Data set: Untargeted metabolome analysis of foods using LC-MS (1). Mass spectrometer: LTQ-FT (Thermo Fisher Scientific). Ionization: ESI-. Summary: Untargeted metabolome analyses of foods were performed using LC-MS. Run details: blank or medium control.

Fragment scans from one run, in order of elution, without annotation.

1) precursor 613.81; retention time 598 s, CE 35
mz, I
505.77, 710
545.71, 705
567.94, 303
569.39, 1000
584.68, 204
590.56, 753
594.88, 99
596.03, 119
605.39, 149

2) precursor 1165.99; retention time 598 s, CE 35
mz, I
906.02, 145
1006.17, 1000
1147.69, 105
1166.12, 93

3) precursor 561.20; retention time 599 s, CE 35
mz, I
465.88, 400
471.87, 903
493.06, 512
507.32, 812
514.57, 220
515.21, 240
515.93, 502
529.84, 1000
530.82, 186
535.28, 213
542.76, 133
543.68, 516
552.25, 285

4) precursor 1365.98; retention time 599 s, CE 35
mz, I
1206.34, 1000

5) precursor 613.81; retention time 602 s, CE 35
mz, I
523.52, 851
549.94, 414
551.81, 144
567.89, 165
569.47, 158
581.88, 297
583.35, 1000
590.53, 603
592.22, 236
596.07, 210
599.65, 146
605.31, 163

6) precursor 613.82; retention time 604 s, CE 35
mz, I
467.65, 203
523.66, 130
541.03, 116
554.28, 141
568.07, 427
581.90, 91
584.17, 370
590.35, 122
592.72, 1000
595.60, 441
598.53, 477

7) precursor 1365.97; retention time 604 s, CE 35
mz, I
1206.22, 1000

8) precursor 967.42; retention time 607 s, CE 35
mz, I
507.84, 246
921.37, 1000
948.32, 409

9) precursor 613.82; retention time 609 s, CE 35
mz, I
255.55, 126
567.58, 133
569.63, 57
582.83, 239
589.97, 1000
590.82, 32
599.49, 57

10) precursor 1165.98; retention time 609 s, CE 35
mz, I
906.50, 36
1005.93, 1000
1146.26, 161
1146.98, 53

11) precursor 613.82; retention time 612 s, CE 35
mz, I
435.79, 356
453.52, 404
521.92, 274
526.12, 362
551.15, 1000
554.94, 123
568.01, 842
569.14, 827
569.90, 166
573.49, 413
581.70, 307
582.37, 219
586.09, 426
590.30, 859
591.20, 499
594.57, 408
595.39, 719
604.26, 412

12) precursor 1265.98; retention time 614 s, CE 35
mz, I
670.07, 208
905.89, 53
1006.04, 40
1106.10, 1000
1197.36, 65
